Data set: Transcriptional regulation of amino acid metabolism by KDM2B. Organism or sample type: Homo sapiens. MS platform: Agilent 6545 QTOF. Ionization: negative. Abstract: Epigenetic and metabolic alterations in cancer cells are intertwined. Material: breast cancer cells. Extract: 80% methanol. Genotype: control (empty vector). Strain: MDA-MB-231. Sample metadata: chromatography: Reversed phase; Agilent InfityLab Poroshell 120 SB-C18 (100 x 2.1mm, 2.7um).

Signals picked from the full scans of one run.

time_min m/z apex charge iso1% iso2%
18.03 490.3657 5.3e4 - - -
18.03 503.0155 3.5e4 - - -
18.04 399.2757 1.9e5 1 27 -
18.04 385.3147 1.0e5 1 33 -
18.04 461.0066 3.6e4 - - -
18.06 371.0150 5.1e4 - - -
18.07 453.0182 3.5e4 - - -
18.08 285.2437 2.1e5 1 17 -
18.08 363.0279 4.6e4 - - -
18.08 627.3786 3.6e4 - - -
18.09 228.9898 4.1e4 - - -
18.09 393.0184 3.9e4 - - -
18.09 613.3640 3.6e4 - - -
18.09 451.0384 5.9e4 - - -
18.11 419.0326 6.8e4 - - -
18.11 445.0315 3.6e4 - - -
18.11 525.0180 3.5e4 - - -
18.13 467.0146 4.1e4 - - -
18.13 403.0210 3.5e4 - - -
18.14 221.9461 6.5e4 - - -
18.14 357.2649 4.9e4 1 22 -
18.14 200.9971 4.0e4 - - -
18.14 475.0212 3.8e4 - - -
18.14 477.0380 3.5e4 - - -
18.15 381.2314 1.7e5 1 22 -
18.15 207.0174 1.0e5 - - -
18.15 355.2860 4.9e4 - - -
18.15 116.9987 1.4e5 - - -
18.15 445.0117 4.0e4 - - -
18.16 291.0071 2.2e5 - - -
18.16 164.8350 1.4e5 - - -
18.16 447.0273 5.2e4 - - -
18.16 439.0020 4.0e4 - - -
18.17 110.9839 4.8e4 - - -
18.18 417.3416 1.1e5 - - -
18.18 525.3575 6.6e4 - - -
18.18 401.3097 5.9e4 - - -
18.18 440.9982 5.8e4 - - -
18.18 315.0274 5.3e4 - - -
18.18 495.3186 5.1e4 - - -
18.18 417.0162 4.4e4 - - -
18.18 479.0332 3.9e4 - - -
18.20 550.4041 1.8e5 - - -
18.20 327.2541 9.1e4 1 25 -
18.20 538.3857 4.1e4 - - -
18.20 395.0141 3.6e4 - - -
18.20 97.7191 4.6e4 - - -
18.20 283.0002 4.0e4 - - -
18.20 115.0135 3.9e4 - - -
18.20 531.0280 3.5e4 - - -
18.22 323.0140 1.5e5 - - -
18.22 345.2653 7.4e4 - - -
18.22 367.2464 5.8e4 - - -
18.22 565.0121 4.1e4 - - -
18.22 403.0212 4.0e4 - - -
18.22 570.4232 4.0e4 - - -
18.22 614.4303 3.8e4 - - -
18.23 331.0223 5.4e4 - - -
18.24 427.0208 4.3e4 - - -
18.25 501.4152 1.0e5 1 36 -
18.25 571.4192 6.0e4 1 35 -
18.25 442.2846 5.3e4 - - -
18.25 283.0216 5.0e4 - - -
18.25 385.0109 4.8e4 - - -
18.25 487.2876 4.2e4 - - -
18.25 363.0281 4.1e4 - - -
18.25 403.0020 4.0e4 - - -
18.25 612.4322 3.7e4 - - -
18.26 329.2695 7.1e4 1 24 -
18.26 191.8596 6.5e4 - - -
18.26 365.0238 5.9e4 - - -
18.26 613.4297 4.4e4 - - -
18.27 193.8569 7.1e4 - - -
18.27 491.3869 6.3e4 - - -
18.27 451.0028 5.8e4 - - -
18.27 126.8798 5.2e4 - - -
18.27 252.9947 4.3e4 - - -
18.27 585.4351 4.3e4 - - -
18.27 565.0498 3.8e4 - - -
18.27 429.0179 3.7e4 - - -
18.27 405.2654 3.7e4 - - -
18.27 486.2916 3.6e4 - - -
18.27 533.0421 3.6e4 - - -
18.27 492.3893 3.5e4 - - -
18.27 176.9973 2.2e5 - - -
18.27 443.2805 7.6e4 1 30 -
18.27 345.2819 5.8e4 1 30 -
18.27 411.0086 4.3e4 - - -
18.29 283.2641 3.1e5 1 19 -
18.29 152.9959 6.3e4 - - -
18.29 207.8362 4.6e4 - - -
18.29 205.8392 4.4e4 - - -
18.29 136.9085 4.2e4 - - -
18.30 429.1946 5.4e4 - - -
18.30 443.0155 4.6e4 - - -
18.31 437.0233 8.7e4 - - -
18.31 425.2583 6.3e4 - - -
18.32 337.0290 1.0e5 - - -
18.32 303.0078 4.5e4 - - -
18.32 347.0338 3.5e4 - - -
18.32 545.0247 3.4e4 - - -
18.33 241.0105 2.5e5 - - -
18.33 223.0196 1.4e5 - - -
18.33 349.0126 6.1e4 - - -
18.33 477.0381 3.6e4 - - -
18.35 493.0124 3.5e4 - - -
18.37 497.0247 4.9e4 - - -
18.37 283.0005 4.6e4 - - -
18.37 579.0287 3.9e4 - - -
18.38 97.7191 4.6e4 - - -
18.41 351.0089 9.6e4 - - -
18.41 301.0121 7.4e4 - - -
18.43 115.9193 8.3e4 - - -
18.44 176.9972 2.5e5 - - -
18.44 483.0084 5.5e4 - - -
18.44 417.0004 5.2e4 - - -
18.44 445.0320 4.2e4 - - -
18.45 373.0107 1.5e5 - - -
18.45 242.9430 8.6e4 - - -
18.45 499.0209 4.1e4 - - -
18.46 317.0070 7.7e4 - - -
18.46 415.0208 6.4e4 - - -
18.46 481.0125 5.3e4 - - -
18.46 100.9321 4.0e4 - - -
18.47 339.0084 6.1e4 - - -
18.50 126.9999 6.7e4 - - -
18.50 170.9863 6.2e4 - - -
18.50 313.0116 4.0e4 - - -
18.50 403.0209 3.5e4 - - -
18.51 226.9944 2.5e5 - - -
18.51 252.9945 7.6e4 - - -
18.51 128.9956 7.6e4 - - -
18.51 431.0157 6.0e4 - - -
18.52 209.0034 2.3e5 - - -
18.52 194.9877 2.2e5 - - -
18.52 499.0036 3.4e4 - - -
18.53 269.0062 7.3e4 - - -
18.53 381.0186 6.3e4 - - -
18.53 229.0573 4.3e4 - - -
18.53 315.0074 4.0e4 - - -
18.53 395.0340 3.7e4 - - -
18.54 367.0032 7.1e4 - - -
18.54 513.0183 5.4e4 - - -
18.55 177.0180 2.4e5 - - -
18.55 160.9754 1.0e5 - - -
18.55 308.0798 6.6e4 - - -
18.55 397.0300 4.2e4 - - -
18.55 315.0275 3.7e4 - - -
18.57 180.9882 1.0e5 - - -
18.57 463.0226 5.0e4 - - -
18.57 413.0249 4.8e4 - - -
18.57 229.8817 3.9e4 - - -
18.58 286.9966 8.6e4 - - -
18.58 299.0162 6.5e4 - - -
18.58 376.9854 4.3e4 - - -
18.59 230.0539 3.0e5 - - -
18.59 144.9907 1.8e5 - - -
18.59 161.0059 1.3e5 - - -
18.59 288.0771 1.2e5 - - -
18.59 110.9744 6.6e4 - - -
18.59 449.0062 5.9e4 - - -
18.60 334.0761 2.4e5 - - -
18.60 172.0268 1.8e5 - - -
18.60 244.0693 9.2e4 - - -
18.60 174.8280 3.8e4 - - -
18.60 429.0369 3.4e4 - - -
18.61 163.0045 2.5e5 - - -
18.61 333.0806 1.9e5 - - -
18.61 144.0318 1.4e5 - - -
18.61 363.0719 7.4e4 - - -
18.61 302.0500 5.0e4 - - -
18.61 347.0529 5.0e4 - - -
18.62 160.0266 7.0e4 - - -
18.62 351.2210 5.5e4 - - -
18.64 146.0301 8.4e4 - - -
18.64 185.0060 7.0e4 - - -
18.65 335.0729 1.5e5 - - -
18.65 267.0104 8.2e4 - - -
18.65 154.9915 5.1e4 - - -
18.65 310.0240 3.4e4 - - -
18.66 187.0426 1.6e5 - - -
18.66 92.9942 1.6e5 - - -
18.66 360.0723 4.6e4 - - -
18.67 139.9964 2.5e5 - - -
18.67 165.0375 2.2e5 - - -
18.67 103.0230 1.4e5 - - -
18.67 285.0008 9.0e4 - - -
18.67 248.5813 5.4e4 - - -
18.68 118.0352 3.0e5 - - -
18.68 157.0148 2.6e5 - - -
18.68 265.0326 2.2e5 - - -
18.68 295.0604 1.3e5 - - -
18.68 364.0681 8.9e4 - - -
18.68 252.9672 6.3e4 - - -
18.69 192.9280 1.2e5 - - -
18.69 164.0410 1.2e5 - - -
18.69 141.9933 8.6e4 - - -
18.69 137.0050 6.2e4 - - -
18.71 251.9687 9.4e4 - - -
18.71 415.0649 4.8e4 - - -
18.71 347.0952 4.4e4 - - -
18.72 149.0229 2.2e5 - - -
18.72 294.0645 2.0e5 - - -
18.72 145.0281 2.0e5 - - -
18.72 170.8321 2.0e5 - - -
18.72 133.0107 1.7e5 - - -
18.72 116.0023 1.1e5 - - -
18.72 345.0606 1.0e5 - - -
18.72 208.0451 7.0e4 - - -
18.72 111.0186 5.3e4 - - -
18.72 229.0572 4.3e4 - - -
18.72 324.0558 4.0e4 - - -
18.72 414.0677 3.5e4 - - -
18.73 318.0678 2.2e5 - - -
18.73 281.0448 2.2e5 - - -
18.73 193.0296 2.1e5 - - -
18.73 278.0511 1.4e5 - - -
18.73 292.0316 1.2e5 - - -
18.73 162.0423 1.0e5 - - -
18.73 221.9462 9.0e4 - - -
18.74 264.0367 2.6e5 - - -
18.74 173.0268 2.4e5 - - -
18.74 172.8290 1.0e5 - - -
18.74 287.0383 6.2e4 - - -
18.74 416.0607 5.9e4 - - -
18.74 296.6171 3.5e4 - - -
18.75 202.0186 2.7e5 - - -
18.75 176.0217 2.6e5 - - -
18.75 207.0459 1.8e5 - - -
18.75 168.8352 1.3e5 - - -
18.75 110.9839 5.9e4 - - -
18.75 371.0574 4.8e4 - - -
18.75 152.9992 4.1e4 - - -
18.76 251.0536 3.2e5 - - -
18.76 142.9896 1.7e5 - - -
18.76 148.0267 1.5e5 - - -
18.76 346.0564 1.4e5 - - -
18.76 107.0138 6.2e4 - - -
18.78 177.0176 2.9e5 - - -
18.78 192.0334 2.0e5 - - -
18.78 331.0448 1.3e5 - - -
18.78 349.0555 1.2e5 - - -
18.78 201.0220 1.1e5 - - -
18.78 293.0686 1.1e5 - - -
18.78 196.9846 7.7e4 - - -
18.78 348.0590 7.0e4 - - -
18.78 347.0528 4.9e4 - - -
18.78 357.0412 4.4e4 - - -
18.78 362.0751 3.9e4 - - -
18.79 372.0535 4.2e4 - - -
18.79 376.0486 4.0e4 - - -
18.80 350.0517 1.5e5 - - -
18.80 303.0556 1.1e5 - - -
18.80 129.0198 9.8e4 - - -
18.80 222.0244 9.3e4 - - -
18.80 135.0065 5.3e4 - - -
18.80 344.0641 5.0e4 - - -
18.81 252.9938 6.3e4 - - -
18.81 401.0491 5.1e4 - - -
18.81 103.9188 4.7e4 - - -
18.82 132.0128 8.8e4 - - -
18.83 279.0530 2.0e5 - - -
18.83 215.0418 9.1e4 - - -
18.83 288.0341 9.1e4 - - -
18.83 136.9085 6.5e4 - - -
18.83 400.0524 3.9e4 - - -
18.84 320.8864 3.6e4 - - -
18.86 259.0494 1.7e5 - - -
18.86 194.0296 1.1e5 - - -
18.86 402.0445 5.2e4 - - -
18.87 332.0411 1.5e5 - - -
18.87 170.9900 9.7e4 - - -
18.87 351.0480 7.4e4 - - -
18.90 231.9312 1.7e5 - - -
18.90 115.9193 5.8e4 - - -
18.90 229.9155 4.2e4 - - -
18.90 255.0090 3.8e4 - - -
18.90 358.0378 3.7e4 - - -
18.91 134.8636 6.2e4 - - -
18.91 317.0718 4.3e4 - - -
18.92 191.9313 4.0e4 - - -
18.93 330.0487 6.6e4 - - -
18.94 238.9963 7.5e4 - - -
18.94 238.0368 6.3e4 - - -
18.95 132.8666 1.1e5 - - -
18.96 188.9324 8.8e4 - - -
18.96 186.9329 5.1e4 - - -
18.99 102.9472 1.0e5 - - -
18.99 293.0448 8.4e4 - - -
19.01 292.0488 1.2e5 - - -
19.02 291.0522 7.1e4 - - -
19.04 116.9270 1.6e5 - - -
19.05 222.9839 9.4e4 - - -
19.05 258.9157 5.4e4 - - -
19.07 201.9315 9.6e4 - - -
19.11 138.9835 8.1e4 - - -
19.12 180.8988 1.2e5 - - -
19.14 221.9461 1.0e5 - - -
19.16 215.0093 4.4e4 - - -
19.17 206.0326 5.6e4 - - -
19.18 182.8958 4.1e4 - - -
19.21 101.0229 7.6e4 - - -
19.31 164.9262 8.1e4 - - -
19.32 604.9055 4.1e4 - - -
19.34 426.0225 1.3e5 - - -
19.40 188.9810 6.8e4 - - -
19.41 209.0275 6.0e4 - - -
19.42 158.9775 1.1e5 - - -
19.42 206.9721 5.9e4 - - -
19.43 178.9769 5.7e4 - - -
19.45 184.9560 3.4e4 - - -
19.46 235.0220 6.9e4 - - -
19.48 234.0256 8.5e4 - - -
19.48 248.0413 6.8e4 - - -
19.53 116.9270 9.7e4 - - -
19.54 188.0216 4.8e4 - - -
19.59 402.9943 5.5e4 - - -
19.59 382.5502 4.9e4 2 36 -
19.63 442.0179 4.5e4 - - -
19.63 257.0490 3.7e4 - - -
19.68 98.9544 1.4e5 - - -
19.76 163.0410 1.1e5 - - -
19.77 176.0243 1.5e5 - - -
19.77 567.9151 6.9e4 1 25 -
19.86 165.0201 1.6e5 - - -
19.93 207.9307 5.9e4 - - -
19.99 196.0346 4.1e4 - - -
20.01 164.0237 4.2e4 - - -
20.12 164.0362 3.6e4 - - -
20.15 505.9881 1.8e5 - - -
20.19 289.0583 1.1e5 - - -
20.20 219.0093 5.1e4 - - -
20.25 135.0094 4.9e4 - - -
20.31 188.9065 5.5e4 - - -
20.34 164.0362 3.7e4 - - -
20.36 173.0254 3.6e4 - - -
20.44 174.0081 8.1e4 - - -
20.44 178.0234 4.4e4 - - -
20.58 225.8455 3.4e4 - - -
20.62 178.0235 4.0e4 - - -
20.84 163.0044 5.6e4 - - -
20.86 174.0446 7.3e4 - - -
20.94 173.0255 3.7e4 - - -
20.96 174.0446 6.9e4 - - -
20.98 163.0411 5.9e4 - - -
21.16 205.0517 4.8e4 - - -
21.17 163.0046 5.6e4 - - -
21.20 174.0081 7.3e4 - - -
21.24 173.0254 3.9e4 - - -
21.27 205.0517 4.8e4 - - -
21.31 163.0411 5.5e4 - - -
21.31 205.0129 4.9e4 - - -
21.33 142.9951 3.7e4 - - -
21.65 162.9852 5.6e4 - - -
21.77 163.0046 5.3e4 - - -
21.84 173.0255 3.8e4 - - -
21.84 126.9999 3.7e4 - - -
21.92 174.0446 8.5e4 - - -
21.98 163.0045 5.4e4 - - -
22.06 237.0034 3.9e4 - - -
22.33 162.9851 5.9e4 - - -
22.54 162.9850 6.3e4 - - -
22.73 126.9999 3.4e4 - - -
22.83 162.9851 6.3e4 - - -
22.89 126.9999 3.6e4 - - -
23.10 126.9999 3.7e4 - - -
23.19 163.0046 5.2e4 - - -
23.34 162.9850 7.1e4 - - -
23.44 162.9853 6.3e4 - - -
23.76 163.0044 5.6e4 - - -
24.72 164.9264 7.0e4 - - -
24.72 237.0034 3.6e4 - - -
24.75 162.9851 7.0e4 - - -
24.90 174.0446 8.6e4 - - -
25.25 162.9851 6.5e4 - - -
25.26 126.9999 3.4e4 - - -
25.34 163.0045 5.9e4 - - -
25.60 163.0048 5.4e4 - - -
25.91 165.0202 7.9e4 - - -
25.95 162.9852 6.7e4 - - -
26.05 174.0446 7.3e4 - - -
27.17 237.0035 3.6e4 - - -
27.33 163.0046 5.0e4 - - -
27.57 162.9851 7.3e4 - - -
28.28 237.0035 3.4e4 - - -
28.90 163.0046 5.2e4 - - -
